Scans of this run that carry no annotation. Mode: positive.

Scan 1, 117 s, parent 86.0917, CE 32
Peak m/z | Height [%]
----- | -----
53.0026 | 100
60.9826 | 41
69.0699 | 83

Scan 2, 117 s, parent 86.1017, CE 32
Peak m/z | Height [%]
----- | -----
53.0028 | 100
69.0702 | 89
69.0884 | 38

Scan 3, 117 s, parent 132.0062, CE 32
Peak m/z | Height [%]
----- | -----
86.0965 | 100

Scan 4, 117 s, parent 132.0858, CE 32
Peak m/z | Height [%]
----- | -----
86.0965 | 100

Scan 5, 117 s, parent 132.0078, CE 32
Peak m/z | Height [%]
----- | -----
86.0965 | 100

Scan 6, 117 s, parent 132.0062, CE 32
Peak m/z | Height [%]
----- | -----
86.0965 | 100

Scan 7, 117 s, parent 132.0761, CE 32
Peak m/z | Height [%]
----- | -----
86.0965 | 100

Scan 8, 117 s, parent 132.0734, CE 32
Peak m/z | Height [%]
----- | -----
86.0965 | 100

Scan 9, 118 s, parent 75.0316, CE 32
Peak m/z | Height [%]
----- | -----
53.0026 | 13
55.0545 | 27
55.9347 | 29
56.9426 | 94
56.9652 | 33
57.0338 | 100
57.0533 | 18
58.0290 | 35
58.0654 | 47
72.9372 | 51

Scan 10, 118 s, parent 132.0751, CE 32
Peak m/z | Height [%]
----- | -----
86.0966 | 100

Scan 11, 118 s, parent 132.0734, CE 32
Peak m/z | Height [%]
----- | -----
86.0965 | 100

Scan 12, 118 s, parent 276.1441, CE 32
Peak m/z | Height [%]
----- | -----
86.0965 | 22
132.1021 | 8
140.1073 | 13
186.1134 | 13
198.1135 | 9
212.1281 | 24
230.1389 | 86
248.1497 | 7
258.1336 | 36
276.1444 | 100

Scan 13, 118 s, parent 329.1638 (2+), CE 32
Peak m/z | Height [%]
----- | -----
72.0809 | 27
84.0445 | 26
84.0809 | 20
129.1026 | 27
129.1378 | 10
130.0869 | 14
147.1131 | 19
176.0660 | 100
258.1448 | 29
355.1604 | 16

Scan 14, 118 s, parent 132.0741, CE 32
Peak m/z | Height [%]
----- | -----
86.0965 | 100

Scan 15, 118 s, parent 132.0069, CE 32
Peak m/z | Height [%]
----- | -----
86.0965 | 100

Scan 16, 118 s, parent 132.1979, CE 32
Peak m/z | Height [%]
----- | -----
86.0965 | 100
87.1000 | 2

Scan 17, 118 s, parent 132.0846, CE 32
Peak m/z | Height [%]
----- | -----
86.0965 | 100

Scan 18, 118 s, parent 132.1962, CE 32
Peak m/z | Height [%]
----- | -----
86.0965 | 100
87.1003 | 3

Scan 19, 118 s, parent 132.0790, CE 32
Peak m/z | Height [%]
----- | -----
86.0965 | 100

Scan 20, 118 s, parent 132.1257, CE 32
Peak m/z | Height [%]
----- | -----
86.0965 | 100
87.1003 | 2

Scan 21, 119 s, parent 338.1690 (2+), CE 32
Peak m/z | Height [%]
----- | -----
72.0809 | 75
84.0445 | 100
84.0809 | 35
129.1025 | 79
130.0865 | 38
147.1132 | 58
181.0608 | 23
257.1622 | 25
258.1455 | 95
355.1600 | 59

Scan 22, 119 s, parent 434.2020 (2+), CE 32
Peak m/z | Height [%]
----- | -----
84.0807 | 21
110.0714 | 60
129.1023 | 54
239.1129 | 12
240.1357 | 12
360.6767 | 12
374.6731 | 11
425.1966 | 16
425.6884 | 12
434.2013 | 100

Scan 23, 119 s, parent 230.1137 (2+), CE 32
Peak m/z | Height [%]
----- | -----
82.0651 | 29
84.0445 | 46
86.0964 | 50
110.0603 | 100
128.0712 | 25
156.5868 | 88
165.5919 | 24
175.1191 | 52
286.1528 | 35
304.1635 | 28

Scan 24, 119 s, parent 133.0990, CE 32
Peak m/z | Height [%]
----- | -----
56.9428 | 3
58.9823 | 2
86.0969 | 23
87.1002 | 100
88.9691 | 3
100.9331 | 3

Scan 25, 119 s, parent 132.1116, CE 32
Peak m/z | Height [%]
----- | -----
86.0965 | 100

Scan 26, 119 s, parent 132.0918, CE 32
Peak m/z | Height [%]
----- | -----
86.0965 | 100

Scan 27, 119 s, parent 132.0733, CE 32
Peak m/z | Height [%]
----- | -----
86.0965 | 100

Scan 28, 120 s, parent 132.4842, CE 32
Peak m/z | Height [%]
----- | -----
86.0965 | 100
87.0999 | 6

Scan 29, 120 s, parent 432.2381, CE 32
Peak m/z | Height [%]
----- | -----
140.0378 | 3
170.0511 | 7
171.0325 | 4
188.0600 | 9
189.0447 | 5
206.0701 | 19
224.0808 | 5
301.1430 | 61
319.1544 | 100
319.2242 | 2

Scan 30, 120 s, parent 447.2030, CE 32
Peak m/z | Height [%]
----- | -----
176.0658 | 86
221.0987 | 100
317.1180 | 99
399.4911 | 65

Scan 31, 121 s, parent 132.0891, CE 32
Peak m/z | Height [%]
----- | -----
64.4656 | 3
86.0964 | 100
101.1243 | 3

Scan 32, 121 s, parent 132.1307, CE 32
Peak m/z | Height [%]
----- | -----
86.0965 | 100
87.1007 | 2

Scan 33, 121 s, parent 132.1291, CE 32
Peak m/z | Height [%]
----- | -----
86.0965 | 100
87.1001 | 3

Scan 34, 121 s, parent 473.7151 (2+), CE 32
Peak m/z | Height [%]
----- | -----
88.0393 | 48
129.1023 | 78
133.0610 | 100
186.1244 | 24
227.0662 | 29
244.0926 | 60
261.1563 | 20
445.2385 | 48
456.1979 | 23
703.3371 | 65

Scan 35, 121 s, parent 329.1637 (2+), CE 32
Peak m/z | Height [%]
----- | -----
72.0809 | 94
84.0446 | 88
84.0809 | 53
129.1024 | 89
130.0865 | 50
147.1137 | 63
257.1609 | 28
258.1450 | 100
337.1508 | 28
355.1611 | 63

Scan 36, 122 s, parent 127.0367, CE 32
Peak m/z | Height [%]
----- | -----
82.0654 | 42
84.0812 | 61
109.0283 | 20
127.0402 | 100

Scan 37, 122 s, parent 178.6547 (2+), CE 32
Peak m/z | Height [%]
----- | -----
56.9651 | 21
86.9752 | 19
105.9352 | 24
112.1122 | 23
118.9428 | 20
143.0017 | 34
144.1021 | 27
159.9456 | 19
161.0123 | 100
197.0332 | 20

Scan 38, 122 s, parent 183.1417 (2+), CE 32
Peak m/z | Height [%]
----- | -----
69.0336 | 15
112.1121 | 9
120.0525 | 13
123.0442 | 9
124.0481 | 23
129.1390 | 9
136.0759 | 12
137.0791 | 100
148.0475 | 19
166.0580 | 70

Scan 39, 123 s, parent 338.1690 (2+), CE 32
Peak m/z | Height [%]
----- | -----
72.0809 | 76
84.0445 | 86
84.0809 | 37
102.0551 | 27
129.1024 | 74
130.0862 | 37
147.1131 | 59
257.1614 | 26
258.1450 | 100
355.1613 | 62

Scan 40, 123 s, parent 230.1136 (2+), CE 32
Peak m/z | Height [%]
----- | -----
82.0654 | 27
84.0444 | 45
86.0966 | 18
110.0601 | 100
128.0712 | 29
156.5872 | 81
165.5924 | 23
175.1195 | 44
286.1514 | 31
304.1620 | 25

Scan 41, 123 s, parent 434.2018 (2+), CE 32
Peak m/z | Height [%]
----- | -----
84.0443 | 13
84.0809 | 26
110.0715 | 64
129.1024 | 63
240.1349 | 14
257.1251 | 13
360.6754 | 13
425.1987 | 16
425.6900 | 19
434.2010 | 100

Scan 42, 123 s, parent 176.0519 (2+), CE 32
Peak m/z | Height [%]
----- | -----
59.0496 | 23
81.0098 | 39
87.0441 | 33
90.0151 | 100
99.0203 | 33
124.0285 | 39
133.0341 | 18
143.0017 | 65
161.0124 | 58
179.0232 | 26

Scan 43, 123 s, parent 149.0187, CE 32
Peak m/z | Height [%]
----- | -----
55.9345 | 3
62.9818 | 10
84.9591 | 5
105.9345 | 12
106.9921 | 6
109.9736 | 3
111.0231 | 3
119.0745 | 3
121.0286 | 17
149.0226 | 100

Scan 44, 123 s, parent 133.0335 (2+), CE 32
Peak m/z | Height [%]
----- | -----
56.9425 | 19
72.9372 | 10
74.9527 | 18
86.0965 | 24
86.9529 | 12
87.1001 | 100
88.9684 | 20
100.9317 | 9
104.9635 | 22
118.9425 | 12

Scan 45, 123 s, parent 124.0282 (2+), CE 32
Peak m/z | Height [%]
----- | -----
56.9651 | 69
69.0329 | 29
90.0153 | 55
96.0423 | 100
99.0195 | 25
105.9341 | 24
112.0384 | 39
140.0353 | 49
143.0016 | 62
161.0120 | 75

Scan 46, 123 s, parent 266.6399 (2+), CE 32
Peak m/z | Height [%]
----- | -----
70.0652 | 23
72.0809 | 35
84.0445 | 65
102.0551 | 39
112.0868 | 18
130.0498 | 17
183.1132 | 100
286.1513 | 48
304.1615 | 34
367.2091 | 47

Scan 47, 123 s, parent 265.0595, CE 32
Peak m/z | Height [%]
----- | -----
86.9754 | 13
143.0018 | 55
161.0122 | 100
178.9855 | 41
179.0229 | 93
197.0331 | 16
217.0389 | 70
235.0540 | 31
247.0500 | 68
265.0631 | 45

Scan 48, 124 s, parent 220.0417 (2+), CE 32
Peak m/z | Height [%]
----- | -----
59.0495 | 37
87.0441 | 59
111.0022 | 31
116.9480 | 29
134.0051 | 55
136.0097 | 34
145.0154 | 100
161.0129 | 52
168.0175 | 43
179.0220 | 66

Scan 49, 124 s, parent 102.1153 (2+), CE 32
Peak m/z | Height [%]
----- | -----
58.0654 | 13
60.0447 | 20
71.0731 | 28
71.9521 | 11
72.0809 | 16
84.9598 | 100
85.0285 | 25
85.0886 | 13
87.0681 | 10
112.1122 | 12

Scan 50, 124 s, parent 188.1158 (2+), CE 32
Peak m/z | Height [%]
----- | -----
56.9650 | 21
74.9754 | 17
84.0809 | 16
86.9751 | 20
130.0865 | 21
143.0013 | 25
147.1130 | 17
161.0123 | 64
179.0228 | 100
197.0331 | 17

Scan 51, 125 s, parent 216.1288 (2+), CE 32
Peak m/z | Height [%]
----- | -----
57.0336 | 51
84.0809 | 100
84.9595 | 51
85.0287 | 59
119.1077 | 73
147.9567 | 65
148.1101 | 61
159.9563 | 66
255.2177 | 52
283.2132 | 54

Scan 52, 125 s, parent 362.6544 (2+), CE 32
Peak m/z | Height [%]
----- | -----
84.0452 | 27
84.0811 | 13
102.0539 | 8
110.0714 | 57
156.0766 | 19
259.1440 | 12
302.7962 | 7
324.5071 | 7
339.6488 | 15
362.6544 | 100

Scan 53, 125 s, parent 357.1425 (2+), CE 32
Peak m/z | Height [%]
----- | -----
85.0757 | 34
112.1123 | 71
129.1384 | 85
213.2058 | 27
228.1709 | 100
284.1084 | 37
292.6231 | 27
348.1367 | 33
348.6306 | 30
357.1413 | 28

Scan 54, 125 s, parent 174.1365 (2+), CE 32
Peak m/z | Height [%]
----- | -----
81.9454 | 11
84.9598 | 29
100.9916 | 29
112.1125 | 18
128.1072 | 100
145.9666 | 15
146.9971 | 20
160.0137 | 50
165.0071 | 25
177.9565 | 12

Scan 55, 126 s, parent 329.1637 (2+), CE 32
Peak m/z | Height [%]
----- | -----
72.0807 | 15
84.0444 | 27
84.0811 | 14
101.0712 | 20
102.0552 | 15
130.0500 | 59
147.0765 | 100
155.0817 | 28
183.0767 | 18
258.1447 | 16

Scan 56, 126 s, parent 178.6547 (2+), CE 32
Peak m/z | Height [%]
----- | -----
84.9599 | 87
90.9478 | 33
104.9634 | 30
105.9350 | 58
112.1123 | 39
118.9429 | 62
133.0168 | 33
144.1019 | 46
159.9459 | 61
161.0125 | 100

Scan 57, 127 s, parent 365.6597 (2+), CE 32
Peak m/z | Height [%]
----- | -----
70.0653 | 42
84.0809 | 67
88.0392 | 17
112.1120 | 73
116.0705 | 32
127.1229 | 25
129.1389 | 100
138.0550 | 19
227.2236 | 39
329.2542 | 41

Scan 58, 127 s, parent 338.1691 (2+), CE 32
Peak m/z | Height [%]
----- | -----
72.0809 | 70
84.0445 | 98
84.0809 | 41
102.0553 | 28
129.1022 | 76
130.0866 | 35
147.1133 | 61
257.1610 | 26
258.1450 | 100
355.1602 | 56

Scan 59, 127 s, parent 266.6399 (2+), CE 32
Peak m/z | Height [%]
----- | -----
70.0655 | 21
72.0810 | 37
84.0445 | 62
102.0551 | 39
112.0874 | 24
130.0500 | 18
183.1130 | 100
286.1505 | 49
304.1615 | 37
367.2097 | 49

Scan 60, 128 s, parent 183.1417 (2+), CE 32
Peak m/z | Height [%]
----- | -----
69.0338 | 17
112.1126 | 14
118.9428 | 12
120.0530 | 14
124.0474 | 26
129.1389 | 13
136.0757 | 20
137.0790 | 100
148.0479 | 22
166.0581 | 69

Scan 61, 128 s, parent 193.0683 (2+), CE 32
Peak m/z | Height [%]
----- | -----
56.0498 | 24
84.9597 | 25
100.9911 | 22
128.9866 | 21
129.0182 | 16
136.0619 | 100
146.9974 | 24
165.0089 | 34
170.0657 | 45
174.9922 | 23

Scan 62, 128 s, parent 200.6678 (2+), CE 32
Peak m/z | Height [%]
----- | -----
85.0758 | 33
112.1123 | 100
129.1384 | 44
142.1227 | 31
158.9800 | 48
159.0124 | 66
183.9114 | 74
185.9611 | 34
186.9658 | 50
188.1278 | 89

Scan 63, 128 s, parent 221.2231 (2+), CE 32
Peak m/z | Height [%]
----- | -----
84.0811 | 48
84.9599 | 19
85.0760 | 25
112.1123 | 100
129.1389 | 64
148.9903 | 23
190.9685 | 29
207.0233 | 21
239.0949 | 20
313.3088 | 30

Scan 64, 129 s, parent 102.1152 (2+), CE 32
Peak m/z | Height [%]
----- | -----
58.0654 | 9
60.0447 | 14
71.0731 | 23
71.9520 | 11
72.0807 | 10
84.9598 | 100
85.0285 | 17
85.0888 | 10
87.0679 | 8
112.1121 | 8

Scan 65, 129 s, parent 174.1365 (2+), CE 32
Peak m/z | Height [%]
----- | -----
84.9599 | 75
100.9911 | 67
112.1119 | 29
117.9660 | 30
128.1074 | 63
128.9862 | 26
145.9666 | 40
146.9981 | 38
160.0141 | 100
165.0081 | 59

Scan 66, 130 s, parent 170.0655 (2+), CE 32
Peak m/z | Height [%]
----- | -----
56.0498 | 15
61.0109 | 5
88.0215 | 13
115.0210 | 3
124.1124 | 3
136.0619 | 100
137.0642 | 4
236.0787 | 4

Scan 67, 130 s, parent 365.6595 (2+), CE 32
Peak m/z | Height [%]
----- | -----
70.0652 | 100
84.0808 | 51
87.0552 | 38
88.0394 | 36
112.1123 | 59
116.0707 | 67
129.1386 | 96
227.2240 | 33
329.2525 | 32
501.2375 | 19

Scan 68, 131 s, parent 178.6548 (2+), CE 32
Peak m/z | Height [%]
----- | -----
84.9597 | 100
86.0965 | 82
90.9479 | 37
104.9633 | 35
105.9349 | 74
118.9428 | 70
133.0173 | 33
144.1021 | 32
159.9456 | 47
161.0121 | 92

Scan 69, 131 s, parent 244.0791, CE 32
Peak m/z | Height [%]
----- | -----
79.0335 | 5
129.1036 | 5
136.9042 | 7
183.9141 | 9
185.9614 | 11
226.0692 | 10
229.9274 | 8
244.0770 | 100

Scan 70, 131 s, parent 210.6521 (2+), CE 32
Peak m/z | Height [%]
----- | -----
105.9346 | 21
112.1124 | 55
129.0182 | 23
149.9620 | 23
164.1071 | 100
183.9118 | 24
196.9208 | 36
208.0979 | 57
228.0243 | 22
229.0009 | 69

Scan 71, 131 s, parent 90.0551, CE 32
Peak m/z | Height [%]
----- | -----
70.0654 | 4
71.9296 | 8
71.9522 | 2
72.0809 | 100
72.9372 | 45
90.0550 | 4

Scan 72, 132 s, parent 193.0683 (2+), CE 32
Peak m/z | Height [%]
----- | -----
56.0498 | 20
84.9599 | 29
88.0213 | 15
100.9911 | 23
128.9864 | 24
136.0618 | 100
146.9972 | 29
165.0082 | 30
170.0654 | 52
174.9924 | 27

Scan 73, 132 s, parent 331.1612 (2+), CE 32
Peak m/z | Height [%]
----- | -----
70.0289 | 44
72.0809 | 64
84.0811 | 21
129.1024 | 100
173.0558 | 20
226.1186 | 41
239.1506 | 21
240.1339 | 30
262.1405 | 26
373.1733 | 33

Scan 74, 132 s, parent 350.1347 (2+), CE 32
Peak m/z | Height [%]
----- | -----
226.1024 | 37
226.5961 | 23
235.1089 | 15
247.1094 | 15
283.6152 | 48
284.1101 | 39
292.6209 | 54
293.1217 | 17
341.6225 | 18
350.1349 | 100

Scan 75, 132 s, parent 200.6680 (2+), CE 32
Peak m/z | Height [%]
----- | -----
85.0758 | 36
112.1119 | 100
129.1383 | 43
142.1223 | 24
154.9425 | 28
158.9795 | 52
159.0101 | 52
172.9535 | 26
183.9116 | 56
188.1288 | 98

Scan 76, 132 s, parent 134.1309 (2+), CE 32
Peak m/z | Height [%]
----- | -----
58.0653 | 2
72.0809 | 3
84.9601 | 3
86.0965 | 100
96.0807 | 8
96.9952 | 4
97.0879 | 2
107.0487 | 3
116.1073 | 7
117.1146 | 3

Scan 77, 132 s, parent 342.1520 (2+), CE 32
Peak m/z | Height [%]
----- | -----
72.0809 | 29
84.0807 | 13
101.0704 | 14
129.1018 | 35
239.1500 | 16
240.1342 | 15
262.1383 | 15
333.6359 | 17
342.1520 | 100
661.3210 | 25

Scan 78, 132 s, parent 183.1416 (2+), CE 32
Peak m/z | Height [%]
----- | -----
69.0337 | 23
84.0809 | 13
112.1125 | 22
118.9424 | 15
120.0520 | 14
124.0478 | 24
136.0760 | 15
137.0792 | 100
148.0473 | 18
166.0579 | 69

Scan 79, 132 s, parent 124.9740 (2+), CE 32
Peak m/z | Height [%]
----- | -----
82.0649 | 54
84.0805 | 34
88.9520 | 37
96.0810 | 100
97.0281 | 58
97.0400 | 29
108.0445 | 37
111.0232 | 87
112.1113 | 28
124.9731 | 35

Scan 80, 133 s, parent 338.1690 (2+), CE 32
Peak m/z | Height [%]
----- | -----
72.0808 | 63
84.0443 | 94
84.0805 | 53
110.0714 | 46
129.1024 | 77
130.0867 | 39
147.1132 | 72
218.0754 | 58
258.1448 | 100
355.1625 | 51

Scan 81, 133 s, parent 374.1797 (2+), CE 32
Peak m/z | Height [%]
----- | -----
84.0449 | 25
84.0807 | 69
129.1025 | 76
130.0868 | 29
131.0817 | 53
147.1135 | 27
242.1157 | 35
258.1432 | 36
374.1764 | 100
506.2484 | 30

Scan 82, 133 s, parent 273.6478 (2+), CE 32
Peak m/z | Height [%]
----- | -----
70.0288 | 8
72.0808 | 27
84.0812 | 17
129.1023 | 100
130.0862 | 8
157.0979 | 9
239.1487 | 12
240.1367 | 10
372.1808 | 8
373.1727 | 14

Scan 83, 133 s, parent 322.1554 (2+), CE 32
Peak m/z | Height [%]
----- | -----
70.0291 | 19
72.0809 | 36
84.0809 | 18
127.0505 | 28
129.1024 | 67
226.1184 | 100
239.1483 | 14
240.1344 | 25
372.1889 | 12
373.1700 | 33

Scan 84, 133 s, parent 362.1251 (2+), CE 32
Peak m/z | Height [%]
----- | -----
70.0287 | 100
84.0809 | 32
88.0390 | 25
110.0713 | 33
226.1198 | 23
275.0287 | 31
330.1193 | 53
330.6220 | 27
344.1160 | 36
344.6127 | 31

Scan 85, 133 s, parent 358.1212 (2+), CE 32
Peak m/z | Height [%]
----- | -----
70.0288 | 25
72.0810 | 21
84.0809 | 36
129.1025 | 17
282.5964 | 16
291.6014 | 37
300.6075 | 58
349.1159 | 30
349.6118 | 26
358.1203 | 100

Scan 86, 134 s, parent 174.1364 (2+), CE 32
Peak m/z | Height [%]
----- | -----
81.9451 | 25
84.9599 | 58
100.9911 | 53
112.1132 | 28
117.9657 | 24
128.1069 | 54
145.9653 | 32
146.9959 | 34
160.0138 | 100
165.0071 | 48

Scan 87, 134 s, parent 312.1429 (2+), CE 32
Peak m/z | Height [%]
----- | -----
70.0649 | 36
84.0810 | 71
112.1121 | 31
129.1029 | 100
129.1390 | 46
134.0452 | 43
164.0813 | 70
289.1382 | 76
290.1454 | 61
299.0602 | 62

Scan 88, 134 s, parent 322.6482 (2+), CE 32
Peak m/z | Height [%]
----- | -----
70.0288 | 19
72.0809 | 39
84.0808 | 21
127.0504 | 31
129.1023 | 86
226.1187 | 100
239.1513 | 12
240.1342 | 30
372.1896 | 14
373.1724 | 35

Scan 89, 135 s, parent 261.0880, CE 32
Peak m/z | Height [%]
----- | -----
78.4627 | 85
84.0812 | 100
135.7677 | 89

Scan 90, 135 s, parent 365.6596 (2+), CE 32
Peak m/z | Height [%]
----- | -----
70.0652 | 85
84.0808 | 58
87.0555 | 43
88.0393 | 32
112.1123 | 63
116.0708 | 77
129.1389 | 100
227.2250 | 33
329.2578 | 33
501.2401 | 25

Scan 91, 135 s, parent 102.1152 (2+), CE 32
Peak m/z | Height [%]
----- | -----
58.0655 | 11
60.0447 | 17
71.0731 | 25
71.9519 | 10
72.0809 | 12
84.9598 | 100
85.0286 | 20
85.0887 | 10
87.0681 | 9
112.1123 | 9

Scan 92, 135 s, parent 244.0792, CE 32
Peak m/z | Height [%]
----- | -----
72.0811 | 11
127.0490 | 3
129.1021 | 7
145.0610 | 8
173.0558 | 8
216.1189 | 5
226.0677 | 13
229.9295 | 8
244.0776 | 100

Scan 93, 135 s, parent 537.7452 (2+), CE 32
Peak m/z | Height [%]
----- | -----
84.0445 | 45
101.0711 | 46
129.1022 | 100
186.1234 | 35
244.0922 | 29
445.2399 | 50
528.7394 | 97
529.2373 | 63
532.2709 | 29
537.7438 | 42

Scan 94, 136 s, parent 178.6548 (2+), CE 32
Peak m/z | Height [%]
----- | -----
72.9370 | 37
84.9598 | 100
90.9478 | 40
104.9635 | 36
105.9350 | 71
118.9426 | 69
132.9571 | 33
136.9534 | 33
159.9461 | 53
161.0124 | 95

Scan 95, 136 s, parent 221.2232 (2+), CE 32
Peak m/z | Height [%]
----- | -----
84.0445 | 64
84.9597 | 79
112.1120 | 100
129.1383 | 61
157.9668 | 59
161.0118 | 48
175.9765 | 62
179.0226 | 62
189.0063 | 68
207.0175 | 63

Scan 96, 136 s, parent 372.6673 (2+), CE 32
Peak m/z | Height [%]
----- | -----
70.0650 | 22
83.0602 | 10
84.0808 | 20
116.0700 | 15
120.0814 | 9
129.1024 | 100
222.1229 | 15
239.1514 | 28
240.1332 | 43
501.2446 | 9

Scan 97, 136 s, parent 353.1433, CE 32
Peak m/z | Height [%]
----- | -----
84.0446 | 100
84.0808 | 62
110.0709 | 86
129.1012 | 49
291.7595 | 50

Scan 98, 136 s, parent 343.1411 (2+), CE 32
Peak m/z | Height [%]
----- | -----
136.0751 | 13
165.0550 | 22
278.1036 | 28
280.1196 | 29
296.1140 | 20
298.1378 | 24
308.1133 | 49
326.1237 | 100
334.1367 | 40
343.1425 | 32

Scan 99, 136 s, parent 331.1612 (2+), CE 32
Peak m/z | Height [%]
----- | -----
70.0289 | 44
72.0810 | 67
84.0814 | 21
129.1025 | 100
145.0609 | 26
226.1189 | 45
240.1341 | 29
262.1408 | 22
372.1890 | 24
373.1717 | 35

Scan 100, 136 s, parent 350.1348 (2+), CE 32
Peak m/z | Height [%]
----- | -----
84.0807 | 13
226.1026 | 35
226.5970 | 20
247.1081 | 13
283.6156 | 50
284.1099 | 38
292.6213 | 61
293.1227 | 13
341.6229 | 15
350.1349 | 100

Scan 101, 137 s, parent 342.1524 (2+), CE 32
Peak m/z | Height [%]
----- | -----
72.0810 | 40
84.0448 | 15
84.0814 | 17
101.0708 | 14
129.1033 | 34
239.1502 | 19
262.1414 | 20
284.6364 | 13
342.1514 | 100
661.3076 | 27

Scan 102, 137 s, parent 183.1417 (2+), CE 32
Peak m/z | Height [%]
----- | -----
69.0340 | 26
84.0811 | 16
112.1124 | 21
120.0530 | 15
124.0468 | 27
129.1391 | 17
137.0794 | 100
148.0483 | 16
150.9654 | 17
166.0577 | 67

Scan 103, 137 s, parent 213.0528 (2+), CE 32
Peak m/z | Height [%]
----- | -----
84.0444 | 58
85.0758 | 15
88.0759 | 15
112.1124 | 26
129.1387 | 42
144.9975 | 100
183.9132 | 23
185.0286 | 77
194.9421 | 37
269.0461 | 23

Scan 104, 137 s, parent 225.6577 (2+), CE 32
Peak m/z | Height [%]
----- | -----
112.1119 | 30
127.0503 | 28
178.9855 | 23
207.0323 | 46
209.0331 | 40
211.0103 | 17
228.0418 | 99
229.0077 | 100
230.0008 | 16
238.1074 | 30

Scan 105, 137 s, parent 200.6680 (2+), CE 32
Peak m/z | Height [%]
----- | -----
84.0445 | 79
90.0551 | 100
112.1122 | 14
129.1392 | 6
155.0816 | 36
158.9765 | 6
159.0137 | 10
183.0770 | 6
183.9115 | 11
188.1279 | 15

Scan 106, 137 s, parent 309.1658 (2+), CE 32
Peak m/z | Height [%]
----- | -----
70.0653 | 20
84.0444 | 40
84.0809 | 74
128.0701 | 30
130.0864 | 74
210.1130 | 32
218.8674 | 21
225.1248 | 43
291.1575 | 100
309.1664 | 41

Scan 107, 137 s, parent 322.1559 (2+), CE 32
Peak m/z | Height [%]
----- | -----
70.0292 | 15
72.0809 | 40
84.0810 | 20
127.0503 | 23
129.1024 | 70
194.0467 | 13
226.1192 | 100
240.1364 | 25
372.1894 | 14
373.1709 | 42

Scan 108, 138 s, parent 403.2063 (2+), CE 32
Peak m/z | Height [%]
----- | -----
72.0809 | 42
74.0600 | 67
84.0440 | 81
84.0811 | 47
101.0709 | 34
119.0812 | 72
129.1024 | 39
130.0498 | 85
147.0778 | 100
403.2099 | 49

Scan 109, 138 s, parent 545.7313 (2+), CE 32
Peak m/z | Height [%]
----- | -----
84.0445 | 13
84.0809 | 21
101.0711 | 9
110.0715 | 38
129.1024 | 24
195.0876 | 14
276.1554 | 11
472.2050 | 16
536.7286 | 9
545.7319 | 100

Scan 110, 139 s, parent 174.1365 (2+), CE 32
Peak m/z | Height [%]
----- | -----
56.9650 | 23
84.9599 | 56
100.9909 | 50
112.1119 | 26
128.1079 | 44
145.9661 | 41
146.9959 | 26
160.0143 | 100
161.0103 | 23
165.0069 | 35

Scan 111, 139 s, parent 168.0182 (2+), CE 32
Peak m/z | Height [%]
----- | -----
71.9295 | 15
72.9373 | 13
89.9400 | 15
90.9479 | 15
105.9350 | 100
107.9507 | 11
117.9347 | 13
123.9456 | 37
135.9452 | 10
149.9613 | 84

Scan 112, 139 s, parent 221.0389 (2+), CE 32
Peak m/z | Height [%]
----- | -----
84.0444 | 82
84.0809 | 40
84.9598 | 57
112.1127 | 100
129.1394 | 60
161.0127 | 35
179.0222 | 43
189.0041 | 48
207.0172 | 40
313.3075 | 35

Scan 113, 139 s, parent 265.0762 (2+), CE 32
Peak m/z | Height [%]
----- | -----
84.0440 | 60
115.0068 | 38
147.0763 | 37
158.9973 | 46
161.0118 | 69
179.0218 | 57
213.0524 | 89
219.0535 | 54
269.0446 | 50
283.0311 | 100

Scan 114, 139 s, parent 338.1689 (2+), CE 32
Peak m/z | Height [%]
----- | -----
72.0808 | 62
84.0445 | 91
84.0806 | 45
129.1026 | 73
130.0870 | 41
147.1128 | 51
181.0605 | 26
218.0775 | 31
258.1449 | 100
355.1620 | 61

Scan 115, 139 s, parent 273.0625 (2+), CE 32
Peak m/z | Height [%]
----- | -----
72.0808 | 53
84.0439 | 98
84.0804 | 100
129.1017 | 63
130.0866 | 77
202.9119 | 32
221.0371 | 37
258.9002 | 49
302.8312 | 30
431.2586 | 39

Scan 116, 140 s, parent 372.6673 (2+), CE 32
Peak m/z | Height [%]
----- | -----
70.0653 | 100
84.0447 | 18
87.0554 | 36
88.0395 | 31
102.0553 | 18
116.0708 | 75
216.0977 | 21
326.1241 | 16
355.6403 | 24
501.2409 | 31

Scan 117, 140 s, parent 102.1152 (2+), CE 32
Peak m/z | Height [%]
----- | -----
58.0654 | 10
60.0447 | 13
71.0731 | 24
71.9520 | 10
72.0809 | 10
84.9598 | 100
85.0285 | 17
85.0888 | 11
87.0680 | 8
112.1122 | 8

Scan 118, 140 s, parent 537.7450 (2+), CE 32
Peak m/z | Height [%]
----- | -----
84.0444 | 42
84.0810 | 27
101.0709 | 36
129.1024 | 96
186.1233 | 33
227.0661 | 31
445.2410 | 44
528.7388 | 100
529.2371 | 52
537.7418 | 45

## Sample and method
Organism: Homo sapiens
Acquired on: Thermo Q Exactive HF-X Orbitrap
Preparation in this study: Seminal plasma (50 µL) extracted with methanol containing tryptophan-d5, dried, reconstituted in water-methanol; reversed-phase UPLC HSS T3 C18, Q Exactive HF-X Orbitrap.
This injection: birth outcome: Not-live birth; material: seminal plasma; clinical group: low semen quality; chromatography: Reversed phase; Acquity UPLC HSS T3 C18 (100 x 2.1mm, 1.8um)
Title: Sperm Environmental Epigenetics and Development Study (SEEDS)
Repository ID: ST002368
